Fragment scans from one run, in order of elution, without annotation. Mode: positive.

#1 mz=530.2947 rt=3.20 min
ProductMz = 229.1396, 155.0610, 127.0637, 230.1430, 70.0358, 120.0571, 284.1274, 156.0632, 217.1172, 183.1316, 302.1378, 376.2138, 274.1416
Abund = 100.0, 51.2, 38.7, 13.6, 12.8, 9.2, 8.1, 5.6, 4.8, 4.6, 4.2, 3.3, 3.1

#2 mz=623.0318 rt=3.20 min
ProductMz = 540.0042, 623.0319, 477.9849, 558.0148, 393.9640, 475.9892, 455.9827, 413.9707, 415.9667, 331.9442, 541.0068, 351.9514, 289.9324, 457.9790, 217.1177, 269.9242, 395.9598, 353.9469, 373.9562, 326.1978, 287.9354, 291.9285
Abund = 100.0, 86.0, 38.2, 31.6, 23.6, 21.4, 20.1, 16.1, 13.7, 12.0, 9.0, 8.4, 6.7, 6.3, 5.0, 4.6, 4.3, 4.1, 4.0, 4.0, 3.9, 3.9

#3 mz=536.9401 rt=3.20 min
ProductMz = 215.1229, 211.1279, 229.1398, 263.1255, 183.1312, 226.1394, 169.1139, 70.0361, 129.0797, 120.0567, 324.2189, 216.1260, 136.0534, 197.1106, 389.1786, 264.1305, 84.0533, 212.1304, 310.2015, 328.2119, 86.0695, 326.1612
Abund = 100.0, 77.1, 62.2, 49.6, 37.0, 21.1, 20.6, 19.8, 18.8, 15.2, 13.9, 11.7, 11.1, 10.7, 10.5, 9.3, 9.2, 9.2, 9.1, 9.0, 9.0, 8.1

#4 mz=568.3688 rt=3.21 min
ProductMz = 225.1075, 338.1976, 197.1113, 183.1304, 247.0965, 211.1282, 86.0691, 339.1999, 437.2709, 70.0355, 129.0793, 310.2029, 198.1137, 155.0604, 226.1095, 171.0561, 263.1262, 120.0575, 143.0598, 229.1387, 342.1920, 110.0466
Abund = 100.0, 85.3, 83.2, 75.3, 54.0, 52.9, 33.6, 25.3, 23.7, 21.8, 21.7, 20.7, 18.0, 17.8, 17.8, 15.6, 15.4, 12.9, 12.7, 12.6, 12.4, 11.6

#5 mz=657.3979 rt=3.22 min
ProductMz = 360.1833, 263.1262, 361.1864, 199.1272, 264.1295, 171.1302, 197.1113, 459.2554, 195.0953, 169.1141
Abund = 100.0, 53.9, 26.4, 14.9, 9.9, 9.1, 5.4, 4.0, 3.8, 3.2

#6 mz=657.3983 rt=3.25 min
ProductMz = 360.1835, 263.1263, 361.1866, 199.1273, 171.1300, 264.1295, 197.1114, 459.2553, 169.1140, 195.0951, 70.0359, 126.0320, 362.1891
Abund = 100.0, 60.1, 25.3, 16.5, 10.3, 9.7, 5.8, 3.8, 3.6, 3.6, 3.2, 3.2, 3.1

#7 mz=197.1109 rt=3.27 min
ProductMz = 154.0530, 98.0347, 124.0878, 70.0357, 98.9495, 197.1108, 169.1134, 100.0491, 150.9473, 124.9965, 141.1167, 132.9358, 136.9972, 155.0591, 153.0459, 106.9837, 134.9729, 72.0519, 70.9279, 116.9612, 195.0983, 99.0383
Abund = 100.0, 54.4, 50.3, 42.6, 39.8, 37.2, 31.8, 24.1, 23.6, 21.7, 19.2, 17.9, 15.2, 14.7, 14.5, 14.0, 12.8, 10.3, 9.5, 7.2, 6.9, 6.8

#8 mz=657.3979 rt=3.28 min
ProductMz = 360.1835, 263.1261, 361.1863, 199.1269, 264.1293, 171.1301, 197.1111, 70.0358, 459.2542, 126.0320, 195.0952, 169.1140
Abund = 100.0, 56.7, 26.2, 15.6, 10.3, 9.7, 5.6, 4.4, 4.0, 3.7, 3.7, 3.6

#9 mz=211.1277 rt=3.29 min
ProductMz = 138.1049, 154.0524, 211.1278, 98.0337, 70.0360, 183.1309, 114.0669, 153.0452, 86.0686, 155.0579, 155.1325, 130.9783, 166.1021, 127.0636, 135.0017, 126.0558, 167.1357, 194.0988, 123.0003, 139.1112, 148.9905, 113.0438
Abund = 100.0, 93.9, 91.5, 74.8, 64.9, 48.7, 48.6, 27.9, 19.7, 14.5, 13.5, 12.8, 10.8, 10.8, 9.9, 8.7, 8.7, 8.6, 8.1, 6.7, 6.7, 6.4

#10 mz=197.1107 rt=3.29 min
ProductMz = 154.0529, 124.0884, 98.0338, 70.0362, 197.1105, 132.9357, 98.9499, 150.9488, 169.1134, 153.0452, 152.0877, 72.0517, 141.1167, 124.9942, 137.0486, 72.9081, 148.9914, 173.9662, 116.9619, 126.0567, 142.9321, 125.0909
Abund = 100.0, 48.4, 46.3, 41.0, 30.5, 27.2, 17.6, 16.5, 16.1, 13.5, 11.5, 10.3, 10.0, 9.9, 9.4, 8.6, 7.8, 7.5, 7.4, 6.5, 6.3, 6.1

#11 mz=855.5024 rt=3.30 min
ProductMz = 360.1834, 397.2379, 496.3091, 361.1865, 298.1651, 263.1261, 855.5015, 497.3120, 398.2413, 296.1862, 197.1113, 468.3142, 369.2419, 478.2982, 459.2556, 395.2587, 199.0908, 169.1140, 299.1675
Abund = 100.0, 34.9, 34.1, 22.8, 19.7, 18.3, 14.6, 10.5, 7.8, 7.6, 7.2, 6.7, 6.3, 5.8, 4.7, 4.3, 4.3, 3.4, 3.1

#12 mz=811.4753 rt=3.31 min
ProductMz = 360.1832, 361.1865, 263.1263, 353.2101, 452.2812, 325.2135, 424.2864, 254.1361, 155.0610, 453.2842, 811.4738, 197.1111, 226.1402, 169.1147, 354.2121, 308.1870, 459.2556, 425.2888, 407.2581, 264.1295, 362.1893, 326.2164
Abund = 100.0, 24.8, 22.0, 20.8, 17.9, 15.2, 14.7, 14.1, 7.0, 5.9, 5.6, 5.5, 5.5, 4.8, 4.6, 4.3, 4.1, 3.9, 3.6, 3.4, 3.2, 3.2

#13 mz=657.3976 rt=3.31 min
ProductMz = 360.1834, 263.1260, 361.1867, 199.1272, 171.1299, 264.1292, 197.1118, 70.0359, 459.2548, 169.1136, 362.1884, 195.0959
Abund = 100.0, 53.0, 24.6, 14.4, 9.6, 8.9, 5.3, 4.6, 4.2, 3.7, 3.6, 3.5

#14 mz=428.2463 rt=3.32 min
ProductMz = 298.1649, 397.2378, 263.1261, 197.1115, 296.1861, 199.0906, 70.0358, 169.1142, 360.1836, 171.0938, 369.2418, 398.2414, 280.1537, 395.2584, 299.1678, 264.1291, 379.2261, 72.0518, 199.1264, 297.1879, 171.1303, 361.1868
Abund = 100.0, 96.2, 81.7, 49.6, 45.5, 40.8, 33.8, 31.3, 28.5, 24.9, 22.4, 22.0, 19.5, 19.5, 17.7, 14.8, 10.5, 9.4, 8.7, 8.7, 7.1, 7.0

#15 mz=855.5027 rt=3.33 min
ProductMz = 360.1834, 397.2379, 496.3092, 361.1866, 298.1652, 263.1260, 855.5015, 497.3124, 296.1858, 398.2410, 197.1112, 468.3136, 369.2422, 478.2984, 459.2558, 395.2584, 199.0906, 169.1144, 299.1684, 264.1290, 362.1891, 280.1538
Abund = 100.0, 37.8, 32.6, 23.3, 22.2, 21.3, 12.5, 9.6, 8.5, 8.2, 7.8, 7.3, 7.2, 5.9, 4.8, 4.5, 4.3, 3.7, 3.3, 3.2, 3.1, 3.1

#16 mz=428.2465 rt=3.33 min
ProductMz = 298.1647, 397.2374, 263.1258, 197.1111, 199.0907, 296.1853, 70.0359, 169.1143, 360.1826, 171.0936, 369.2419, 280.1543, 398.2404, 299.1679, 395.2572, 264.1279, 379.2262, 72.0519, 199.1266, 297.1877, 198.1143, 171.1302
Abund = 100.0, 88.2, 74.4, 50.0, 44.8, 41.4, 36.6, 31.0, 25.2, 24.2, 21.7, 21.4, 20.7, 18.8, 16.6, 12.6, 11.7, 9.7, 9.1, 9.1, 7.5, 6.8

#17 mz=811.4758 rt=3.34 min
ProductMz = 360.1829, 361.1859, 353.2091, 263.1263, 452.2809, 254.1356, 424.2851, 325.2136, 155.0612, 169.1142, 226.1402, 197.1107, 453.2843, 264.1275, 811.4756, 354.2129, 308.1843, 425.2899, 459.2556, 326.2155, 407.2575
Abund = 100.0, 25.2, 22.3, 21.9, 18.6, 14.2, 13.7, 13.5, 7.5, 6.3, 5.7, 5.0, 4.9, 4.8, 4.6, 4.4, 4.2, 3.9, 3.7, 3.3, 3.2

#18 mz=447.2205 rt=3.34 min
ProductMz = 351.6700, 425.2059, 352.1702, 120.0570, 425.7074, 303.1417, 352.6730, 426.2079, 342.6641, 328.6663, 70.0355, 280.1366, 343.1651, 294.1366, 155.0620, 329.1665, 447.2195, 323.1565
Abund = 100.0, 51.0, 45.5, 28.3, 25.0, 14.4, 9.1, 8.3, 8.2, 7.5, 6.8, 6.5, 5.1, 5.1, 4.8, 3.4, 3.3, 3.2

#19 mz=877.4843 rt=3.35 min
ProductMz = 877.4836, 833.4548, 834.4599, 686.3819, 730.4156, 360.1834, 835.4611, 120.0564, 189.0691, 129.0792, 171.0570, 155.0617, 731.4185, 70.0354, 849.4249, 227.0894, 244.1153, 199.0894, 326.1954, 850.4220, 687.3892, 481.2338
Abund = 100.0, 20.6, 8.9, 3.4, 2.6, 2.4, 2.0, 1.7, 1.6, 1.6, 1.5, 1.3, 1.3, 1.0, 1.0, 1.0, 1.0, 1.0, 1.0, 0.9, 0.9, 0.9

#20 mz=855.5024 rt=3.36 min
ProductMz = 360.1833, 397.2376, 496.3090, 361.1864, 298.1651, 263.1260, 855.5006, 497.3121, 296.1855, 398.2408, 197.1110, 369.2416, 468.3127, 478.2982, 459.2554, 199.0905, 395.2580, 169.1145, 264.1291, 299.1683, 280.1541, 362.1900
Abund = 100.0, 36.9, 31.7, 23.0, 22.4, 21.9, 11.4, 9.3, 8.8, 8.4, 8.3, 7.5, 6.3, 5.8, 4.7, 4.6, 4.3, 3.9, 3.4, 3.4, 3.3, 3.1

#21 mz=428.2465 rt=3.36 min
ProductMz = 298.1649, 397.2376, 263.1250, 197.1109, 199.0905, 70.0360, 296.1855, 169.1150, 171.0933, 360.1829, 280.1535, 369.2426, 398.2397, 395.2576, 299.1682, 264.1292, 379.2243, 171.1302, 72.0514, 120.0571, 297.1883, 279.1573
Abund = 100.0, 89.7, 73.7, 51.0, 48.5, 40.0, 39.2, 28.8, 24.1, 23.2, 21.4, 20.6, 20.6, 16.8, 14.9, 13.4, 10.6, 9.9, 9.6, 8.6, 8.1, 7.2

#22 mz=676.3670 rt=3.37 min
ProductMz = 189.0687, 273.1466, 375.1955, 120.0566, 460.2890, 245.1496, 347.1992, 205.0795, 488.2812, 86.0683, 177.0833, 318.1700, 86.0333, 228.1191, 386.2367, 70.0364, 263.1273, 171.0937, 461.2884, 171.0571, 129.0796, 188.1225
Abund = 100.0, 54.6, 53.3, 44.2, 40.8, 39.2, 36.4, 28.9, 28.6, 28.6, 23.7, 19.8, 19.6, 18.1, 17.9, 16.5, 16.3, 15.0, 14.3, 14.2, 14.2, 13.5

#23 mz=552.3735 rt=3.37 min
ProductMz = 229.1395, 211.1276, 183.1310, 230.1427, 70.0357, 324.2184, 552.3744, 212.1304, 86.0690, 184.1347, 342.2292, 306.2069, 439.2854
Abund = 100.0, 50.8, 38.1, 14.0, 10.4, 9.0, 7.4, 7.1, 6.5, 4.9, 4.4, 3.9, 3.2

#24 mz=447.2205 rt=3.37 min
ProductMz = 351.6703, 425.2076, 352.1710, 120.0575, 425.7100, 70.0353, 303.1388, 116.0463, 110.0467, 127.0625, 205.0221, 155.0612, 342.6659, 136.0546, 280.1364, 426.2061, 329.1708, 129.0792, 328.6673, 447.2207, 294.1355, 323.1558
Abund = 100.0, 58.3, 54.6, 40.5, 32.3, 24.1, 20.8, 16.4, 13.0, 12.4, 12.2, 12.0, 11.8, 11.3, 10.5, 10.2, 10.0, 10.0, 9.3, 9.3, 9.0, 7.8

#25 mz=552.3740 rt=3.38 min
ProductMz = 229.1395, 211.1277, 183.1307, 230.1424, 70.0359, 324.2185, 86.0690, 212.1304, 552.3731, 184.1341, 342.2298, 306.2068
Abund = 100.0, 49.0, 41.1, 15.3, 11.6, 9.6, 8.2, 7.4, 7.3, 5.2, 4.3, 4.2

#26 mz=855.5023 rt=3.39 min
ProductMz = 360.1834, 397.2375, 496.3095, 361.1872, 263.1265, 298.1654, 855.5022, 497.3130, 398.2413, 296.1860, 197.1115, 468.3124, 369.2427, 478.2986, 459.2538, 395.2589, 199.0907, 362.1902, 299.1674, 169.1142, 280.1529, 264.1287
Abund = 100.0, 34.9, 31.5, 22.4, 20.9, 18.0, 12.2, 9.9, 8.5, 7.9, 7.7, 7.5, 6.8, 6.2, 5.8, 4.8, 4.5, 4.0, 3.8, 3.7, 3.3, 3.2

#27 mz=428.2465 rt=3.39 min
ProductMz = 298.1657, 263.1260, 397.2365, 296.1841, 70.0359, 197.1110, 199.0899, 169.1131, 171.0944, 360.1818, 369.2427, 398.2426, 299.1670, 395.2599, 72.0514, 280.1531, 279.1556, 120.0567, 264.1268, 209.0766, 361.1836, 110.0466
Abund = 100.0, 84.7, 84.7, 51.9, 51.4, 46.9, 42.1, 36.0, 29.1, 27.2, 23.2, 22.4, 16.2, 15.4, 14.5, 14.3, 10.8, 10.7, 10.5, 10.3, 9.8, 9.6

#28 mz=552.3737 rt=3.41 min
ProductMz = 229.1394, 211.1275, 183.1309, 230.1425, 70.0358, 324.2182, 212.1306, 86.0686, 552.3734, 184.1344, 342.2282, 306.2075
Abund = 100.0, 47.5, 46.7, 15.2, 12.9, 8.5, 8.2, 7.3, 5.8, 5.5, 5.3, 3.3

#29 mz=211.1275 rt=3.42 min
ProductMz = 154.0534, 211.1276, 98.0333, 138.1058, 114.0674, 183.1303, 70.0358, 86.0698, 153.0464, 72.0150, 155.1339, 130.9783, 112.0015, 92.9930, 194.1011, 122.9967, 139.1112, 71.0404, 135.0005, 122.0565, 127.0641, 110.0353
Abund = 100.0, 80.2, 67.2, 54.9, 46.8, 41.2, 37.2, 25.1, 17.4, 14.9, 13.2, 11.6, 10.7, 10.5, 7.4, 7.3, 7.3, 7.2, 6.0, 5.8, 5.5, 5.3

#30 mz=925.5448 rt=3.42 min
ProductMz = 360.1836, 548.3419, 449.2715, 549.3447, 361.1869, 566.3528, 350.1987, 263.1263, 467.2824, 450.2740, 251.1249, 907.5309, 459.2551, 550.3486, 567.3555, 908.5338, 421.2745, 223.1291, 368.2099, 362.1876
Abund = 100.0, 66.9, 38.5, 23.0, 21.0, 17.0, 16.1, 12.4, 11.4, 10.2, 8.6, 8.3, 6.3, 5.3, 5.1, 5.1, 4.3, 4.3, 3.8, 3.4

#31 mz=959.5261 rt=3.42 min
ProductMz = 771.4425, 601.3340, 573.3378, 959.5221, 772.4448, 789.4158, 488.2465, 318.1349, 189.0686, 743.4439, 658.3593, 602.3381, 431.2240, 188.0839, 790.4178, 171.0570, 753.4293, 460.2499, 744.4521, 574.3422, 659.3590, 120.0572
Abund = 100.0, 66.7, 49.5, 43.2, 41.5, 39.0, 36.7, 35.5, 29.5, 28.5, 28.1, 27.2, 24.0, 20.8, 20.7, 20.1, 18.9, 18.8, 18.4, 17.9, 17.1, 16.0

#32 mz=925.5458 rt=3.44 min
ProductMz = 360.1836, 548.3425, 449.2712, 361.1866, 549.3453, 350.1993, 566.3539, 263.1259, 251.1249, 450.2751, 467.2829, 907.5331, 459.2549, 550.3480, 421.2754, 223.1289, 908.5349, 567.3569, 368.2100, 351.2020, 362.1882, 520.3470
Abund = 100.0, 70.6, 45.9, 22.1, 21.7, 17.0, 15.2, 13.9, 10.9, 10.5, 9.7, 7.3, 5.4, 5.4, 5.1, 5.1, 5.0, 4.4, 4.4, 3.8, 3.3, 3.2

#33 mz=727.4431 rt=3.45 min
ProductMz = 360.1830, 263.1255, 361.1862, 142.1012, 269.1736, 241.1757, 368.2480, 622.0294, 459.2553, 264.1300, 120.0569, 171.0576, 70.0361, 197.1116, 362.1903, 169.1129, 270.1766
Abund = 100.0, 36.6, 26.6, 23.1, 18.9, 13.7, 9.8, 6.7, 6.2, 6.2, 4.7, 4.6, 4.0, 3.9, 3.8, 3.8, 3.2

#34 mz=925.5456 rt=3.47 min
ProductMz = 360.1834, 548.3420, 449.2713, 361.1866, 549.3449, 350.1991, 263.1266, 566.3540, 450.2736, 251.1253, 467.2829, 223.1281, 907.5340, 421.2769, 459.2534, 567.3584, 368.2102, 351.2020, 908.5369, 550.3470
Abund = 100.0, 57.0, 44.8, 23.5, 18.3, 17.3, 13.5, 12.3, 12.1, 12.0, 9.5, 6.9, 5.2, 5.0, 4.8, 4.6, 4.0, 3.7, 3.6, 3.2

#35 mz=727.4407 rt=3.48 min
ProductMz = 360.1833, 263.1266, 361.1857, 142.1000, 269.1723, 622.0277, 241.1766, 120.0581, 171.0558, 70.0361, 155.0610, 368.2466, 264.1301, 189.0686, 129.0792, 459.2550, 143.0996, 130.9787, 169.1154, 195.0968, 197.1120, 270.1795
Abund = 100.0, 44.4, 25.1, 21.8, 19.5, 16.5, 16.4, 11.3, 8.9, 8.9, 7.4, 7.2, 7.1, 7.1, 6.9, 6.6, 5.8, 5.4, 5.1, 4.8, 4.6, 4.6

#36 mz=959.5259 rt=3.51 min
ProductMz = 771.4418, 601.3343, 959.5212, 772.4448, 573.3383, 789.4155, 189.0703, 318.1353, 488.2461, 360.1829, 658.3571, 743.4519, 602.3341, 460.2495, 171.0574, 431.2258, 120.0573, 790.4172, 744.4510, 188.0856, 659.3563, 574.3413
Abund = 100.0, 57.6, 51.1, 48.3, 47.0, 45.1, 43.7, 41.4, 38.2, 32.4, 31.6, 30.5, 25.4, 24.9, 24.7, 24.2, 22.3, 19.3, 18.8, 18.1, 17.2, 16.5

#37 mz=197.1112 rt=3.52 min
ProductMz = 154.0528, 98.0338, 70.0360, 124.0878, 197.1108, 98.9494, 153.0450, 132.9352, 169.1145, 72.0513, 124.9957, 100.0514, 141.1167, 150.9485, 116.9622, 138.9977, 155.0566, 126.0579, 152.0838, 135.0692, 155.0094, 125.0894
Abund = 100.0, 57.1, 50.8, 30.1, 27.2, 27.0, 21.6, 15.2, 14.6, 13.9, 13.4, 13.2, 10.8, 10.2, 9.5, 6.6, 6.5, 6.4, 6.1, 5.9, 5.9, 5.6

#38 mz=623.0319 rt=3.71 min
ProductMz = 540.0038, 623.0312, 477.9853, 558.0145, 475.9892, 393.9641, 455.9830, 413.9705, 415.9667, 331.9445, 351.9513, 541.0059, 289.9313, 395.9592, 269.9249, 457.9782, 373.9562, 329.9479, 353.9480, 287.9356, 291.9271, 290.9156
Abund = 100.0, 87.8, 38.6, 34.1, 25.4, 24.5, 21.7, 17.2, 13.7, 13.5, 8.8, 8.3, 7.4, 6.1, 6.0, 5.9, 4.7, 4.6, 4.6, 4.6, 4.2, 4.2

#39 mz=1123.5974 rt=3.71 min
ProductMz = 1123.5946, 507.2268, 184.1898, 617.3599, 120.0564, 171.0584, 320.1193, 300.1118, 242.0989, 70.0353, 155.0604, 227.0868, 843.4633, 278.1006, 143.0606, 366.1346, 508.2319, 572.3531, 189.0707, 417.1325, 784.3572, 235.0930
Abund = 100.0, 21.2, 10.3, 9.9, 8.0, 7.4, 7.3, 6.4, 6.0, 5.9, 5.8, 5.8, 5.5, 5.4, 4.8, 4.8, 4.8, 4.8, 4.6, 4.6, 4.4, 4.3

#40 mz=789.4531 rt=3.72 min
ProductMz = 336.1468, 341.2077, 171.0517, 337.1478, 426.3004, 454.2969, 239.1627, 143.0597, 313.2134, 86.0708, 86.0325, 127.0639, 211.1627, 228.1185, 129.0788, 143.0971, 521.2269, 120.0564, 189.0672, 199.0916, 789.4551, 427.3041
Abund = 100.0, 37.5, 31.1, 29.2, 29.0, 22.2, 14.8, 12.9, 12.7, 12.2, 11.8, 11.5, 11.2, 9.7, 9.7, 9.3, 9.1, 8.9, 8.8, 8.6, 8.3, 8.2

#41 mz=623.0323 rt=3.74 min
ProductMz = 540.0038, 623.0314, 477.9851, 558.0151, 393.9644, 475.9895, 455.9833, 413.9707, 415.9667, 331.9447, 541.0055, 351.9528, 289.9319, 457.9778, 269.9244, 287.9351, 395.9608, 329.9489, 353.9478, 125.9684, 311.9378, 290.9158
Abund = 100.0, 81.7, 39.3, 33.3, 27.7, 25.0, 20.7, 16.7, 15.5, 15.3, 9.6, 9.5, 8.2, 6.8, 6.0, 5.4, 5.4, 4.9, 4.9, 4.6, 4.4, 4.4

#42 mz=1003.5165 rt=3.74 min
ProductMz = 1003.5158, 986.4921, 969.4663, 987.4944, 985.5063, 968.4862, 970.4686, 967.4963, 988.4963, 951.4577, 227.0871, 726.4062, 971.4716, 156.1547, 950.4668, 278.1012, 975.5190, 314.1251, 576.3402, 397.1654, 958.4978, 952.4543
Abund = 100.0, 78.0, 47.9, 42.0, 30.7, 28.3, 22.7, 18.3, 14.3, 12.2, 12.1, 11.7, 9.6, 9.1, 7.7, 6.9, 6.7, 6.6, 6.2, 6.2, 6.0, 6.0

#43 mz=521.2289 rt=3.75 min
ProductMz = 521.2286, 512.2222, 499.2162, 512.7225, 499.7174, 507.2301, 490.7112, 513.2244, 490.2119, 503.2193, 184.1879, 506.2210, 506.7256, 507.7314, 503.7179, 136.0530, 498.2243, 508.2307, 498.7187, 500.2168, 156.1541, 497.2201
Abund = 100.0, 20.7, 14.4, 12.9, 7.6, 7.1, 5.7, 5.5, 5.0, 4.8, 4.6, 3.9, 3.8, 3.6, 3.4, 2.9, 2.8, 2.6, 2.3, 2.0, 2.0, 1.9

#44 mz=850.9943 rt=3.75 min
ProductMz = 437.1970, 231.1554, 441.3012, 169.1141, 409.2014, 550.2858, 338.1255, 211.1283, 438.2014, 324.2178, 183.1312, 607.3091, 86.0691, 630.8387, 551.2909, 232.1593, 410.2061, 711.3959, 442.3036, 197.1118, 70.0352, 631.3412
Abund = 100.0, 74.2, 59.4, 58.8, 51.3, 45.8, 45.5, 37.0, 31.2, 29.4, 24.5, 23.7, 21.1, 16.0, 13.5, 13.5, 12.0, 11.6, 11.6, 11.6, 11.1, 10.6

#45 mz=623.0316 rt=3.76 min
ProductMz = 540.0038, 623.0314, 477.9852, 558.0152, 393.9635, 475.9896, 455.9828, 413.9708, 415.9663, 331.9441, 351.9516, 541.0068, 289.9316, 457.9775, 373.9564, 353.9470, 269.9249, 395.9597, 291.9272, 311.9376, 329.9491, 287.9361
Abund = 100.0, 77.1, 39.7, 33.2, 24.7, 24.3, 21.3, 16.2, 14.0, 13.0, 9.5, 9.4, 8.2, 6.0, 5.4, 4.8, 4.8, 4.7, 4.5, 4.3, 4.3, 4.2

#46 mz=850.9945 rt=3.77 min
ProductMz = 437.1961, 231.1552, 409.2036, 169.1136, 550.2838, 338.1242, 441.3032, 211.1284, 183.1309, 86.0691, 607.3079, 438.2022, 324.2205, 442.3078, 232.1591, 197.1108, 410.2060, 644.0092, 551.2867, 70.0353, 521.2234, 522.2841
Abund = 100.0, 92.7, 57.7, 57.6, 52.2, 46.0, 45.8, 39.9, 29.5, 24.9, 22.6, 21.2, 20.2, 16.7, 15.5, 14.4, 13.4, 12.5, 12.5, 11.5, 11.2, 10.4

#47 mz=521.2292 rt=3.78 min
ProductMz = 521.2286, 512.2236, 512.7230, 499.2151, 513.2229, 507.2327, 499.7164, 136.0549, 490.7109, 490.2126, 506.2208, 507.7327, 70.0355, 156.1536, 344.1637, 171.0570, 129.0793, 500.2174, 503.7186, 127.0634, 503.2207, 476.7138
Abund = 100.0, 18.2, 14.7, 13.8, 10.2, 8.5, 8.5, 6.5, 6.3, 5.8, 5.1, 4.9, 4.7, 4.6, 4.6, 4.2, 4.2, 3.8, 3.8, 3.8, 3.6, 3.5

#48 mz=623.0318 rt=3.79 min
ProductMz = 540.0037, 623.0312, 477.9850, 558.0147, 475.9894, 393.9637, 455.9826, 413.9707, 415.9663, 331.9444, 351.9520, 541.0054, 289.9319, 457.9789, 269.9245, 373.9558, 329.9485, 353.9472, 311.9380, 291.9268, 290.9162, 287.9369
Abund = 100.0, 86.3, 39.5, 33.7, 26.2, 24.7, 22.1, 16.0, 14.7, 13.9, 9.8, 9.5, 8.0, 6.8, 5.4, 5.2, 5.0, 5.0, 4.8, 4.6, 4.6, 4.5

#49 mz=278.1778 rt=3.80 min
ProductMz = 191.0678, 233.1171, 218.0931, 117.0457, 205.0835, 105.0446, 91.0274, 155.0647, 204.0762, 179.0663, 278.1778, 203.0687, 178.0588, 192.0729, 129.0468, 193.0828, 217.0851, 115.0299, 234.1211, 219.0970, 141.0479, 206.0882
Abund = 100.0, 77.9, 71.0, 64.1, 54.7, 53.2, 42.4, 38.6, 36.7, 33.8, 33.2, 30.6, 28.7, 27.0, 23.8, 15.0, 13.0, 12.8, 10.9, 10.5, 9.3, 8.5

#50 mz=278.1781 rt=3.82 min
ProductMz = 191.0677, 117.0458, 218.0930, 233.1174, 105.0447, 205.0840, 91.0275, 155.0650, 203.0685, 179.0664, 204.0757, 178.0590, 278.1782, 192.0735, 129.0470, 115.0300, 193.0828, 217.0845, 219.0964, 141.0481, 234.1208, 190.0600
Abund = 100.0, 69.3, 69.1, 66.0, 59.2, 57.6, 52.1, 38.8, 37.7, 36.2, 34.9, 30.7, 28.4, 25.6, 23.3, 16.3, 15.5, 14.6, 10.9, 10.0, 8.7, 8.0

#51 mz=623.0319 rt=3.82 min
ProductMz = 540.0039, 623.0312, 477.9853, 558.0152, 393.9636, 475.9901, 455.9831, 413.9715, 415.9662, 331.9442, 541.0073, 351.9517, 457.9788, 289.9316, 353.9469, 291.9274, 269.9245, 478.9818, 287.9363, 125.9681, 373.9587, 329.9490
Abund = 100.0, 89.4, 40.0, 34.0, 24.4, 24.2, 19.0, 13.9, 13.0, 12.1, 8.7, 8.3, 7.4, 7.2, 4.6, 4.5, 4.3, 4.3, 4.3, 4.1, 3.9, 3.9

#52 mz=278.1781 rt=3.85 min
ProductMz = 191.0677, 218.0930, 117.0458, 105.0444, 233.1173, 205.0840, 91.0275, 155.0647, 179.0662, 178.0591, 203.0687, 204.0757, 278.1778, 192.0733, 129.0469, 193.0824, 115.0298, 217.0854, 234.1202, 219.0965, 141.0481, 190.0590
Abund = 100.0, 62.5, 62.2, 57.3, 56.5, 48.2, 45.4, 37.7, 33.8, 32.5, 31.2, 30.8, 24.7, 23.6, 20.5, 14.5, 14.0, 11.4, 9.5, 8.9, 8.6, 7.1

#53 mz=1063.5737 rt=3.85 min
ProductMz = 1063.5728, 433.1853, 631.3817, 227.0879, 198.2048, 434.1878, 614.3572, 136.0521, 155.0593, 434.1698, 586.3596, 547.2357, 517.3342, 415.1746, 120.0587, 512.1996, 1046.5576, 632.3793, 320.1151, 397.1678, 314.1219, 212.0842
Abund = 100.0, 16.6, 10.6, 9.5, 7.7, 5.7, 4.9, 4.4, 4.3, 4.3, 4.1, 3.9, 3.8, 3.4, 3.2, 3.1, 2.9, 2.8, 2.8, 2.7, 2.6, 2.6

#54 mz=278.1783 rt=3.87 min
ProductMz = 191.0678, 117.0458, 218.0931, 205.0845, 233.1175, 105.0447, 91.0276, 203.0689, 155.0649, 179.0655, 204.0761, 278.1773, 192.0730, 129.0470, 178.0595, 115.0302, 217.0851, 193.0830, 141.0483, 234.1207, 219.0976, 190.0603
Abund = 100.0, 80.5, 78.6, 63.5, 62.9, 52.4, 47.3, 42.7, 42.2, 38.9, 37.3, 32.0, 30.8, 28.0, 28.0, 22.8, 18.9, 15.1, 14.8, 11.7, 8.1, 8.1

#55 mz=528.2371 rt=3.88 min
ProductMz = 528.2368, 519.2305, 519.7311, 506.2243, 514.2380, 497.2164, 506.7273, 514.7356, 520.2324, 507.2272, 513.7321, 497.7166, 510.7239, 513.2289, 510.2219, 198.2063, 136.0533, 130.9773, 70.0362, 423.2086, 129.0793, 170.1693
Abund = 100.0, 18.4, 15.2, 12.4, 8.8, 8.2, 7.1, 4.4, 4.4, 4.2, 3.7, 3.5, 3.3, 3.1, 2.8, 2.7, 2.6, 2.5, 2.4, 2.4, 2.3, 2.2

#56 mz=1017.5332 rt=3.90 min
ProductMz = 1017.5313, 1000.5086, 983.4798, 1001.5084, 982.5002, 999.5200, 227.0867, 984.4794, 981.5073, 1002.5126, 965.4818, 703.2667, 170.1728, 278.1028, 966.4712, 314.1207, 427.2852, 740.4222, 964.4865, 296.1102, 603.3513, 723.3983
Abund = 100.0, 72.7, 48.2, 47.2, 34.0, 29.6, 27.1, 27.1, 19.6, 18.6, 15.4, 13.9, 13.0, 12.8, 12.8, 11.5, 11.3, 10.2, 9.4, 9.0, 9.0, 8.5

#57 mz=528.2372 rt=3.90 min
ProductMz = 528.2361, 519.7324, 506.2253, 519.2341, 506.7293, 520.2326, 514.2360, 423.2072, 513.2320, 497.2159, 510.7224, 497.7154, 148.9920, 70.0367, 514.7412, 129.0797, 507.2305, 505.2310, 513.7361, 496.7201, 171.0580, 498.2289
Abund = 100.0, 18.8, 11.8, 11.5, 9.4, 8.9, 8.6, 7.5, 6.6, 6.2, 6.1, 5.4, 5.3, 4.7, 4.5, 4.0, 3.7, 3.6, 3.5, 3.0, 2.9, 2.9

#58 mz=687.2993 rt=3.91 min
ProductMz = 687.2992, 303.0576, 407.2128, 669.2876, 409.2277, 670.2939, 408.2145, 439.1734, 301.0430, 423.1792, 304.0612, 441.1875, 410.2333, 521.1589, 440.1776, 349.2050, 671.2985, 155.0631, 425.2234, 603.2496, 483.2036, 169.0801
Abund = 100.0, 52.3, 27.4, 18.3, 12.1, 8.7, 8.6, 6.9, 6.8, 5.3, 5.1, 4.0, 3.8, 3.8, 2.4, 2.3, 2.1, 2.0, 2.0, 1.9, 1.8, 1.6

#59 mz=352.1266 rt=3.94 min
ProductMz = 98.9491, 158.9758, 216.9867, 234.9969, 198.9745, 176.9878, 258.9975, 277.0114, 116.9611, 117.0457, 155.0652, 129.0466, 134.9734, 181.0829, 131.0626, 133.0786, 275.0463, 209.1145, 105.0439, 183.0988, 107.0595, 195.0015
Abund = 100.0, 92.3, 81.0, 73.6, 55.2, 52.1, 42.6, 37.9, 28.4, 18.8, 18.7, 18.0, 13.4, 12.1, 11.7, 10.7, 10.7, 10.5, 10.3, 10.2, 9.6, 9.5

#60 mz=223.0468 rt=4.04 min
ProductMz = 208.9945, 190.9835, 207.0152, 208.0149, 209.9965, 210.9911, 169.0145, 196.9581, 73.0174, 192.9809, 151.0036, 91.0299, 191.9865, 134.9721, 180.9623, 194.9762, 130.9779
Abund = 100.0, 65.2, 58.5, 9.6, 9.5, 8.5, 7.9, 6.3, 5.9, 5.5, 5.2, 4.3, 3.3, 3.2, 3.1, 3.1, 3.0

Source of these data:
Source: Bacillus sp.
Instrument: impact HD
Preparation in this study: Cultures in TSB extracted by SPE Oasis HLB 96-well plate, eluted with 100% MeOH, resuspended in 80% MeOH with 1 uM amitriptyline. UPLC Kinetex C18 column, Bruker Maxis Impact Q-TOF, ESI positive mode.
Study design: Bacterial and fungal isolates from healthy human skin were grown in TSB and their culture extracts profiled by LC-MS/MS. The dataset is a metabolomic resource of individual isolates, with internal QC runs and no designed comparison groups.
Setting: human skin isolate
Medium: TSB
Extract: SPE HLB, 100% MeOH elution
Material: culture extract of skin isolate
Dataset: Human Skin Microbiome Isolates
Repository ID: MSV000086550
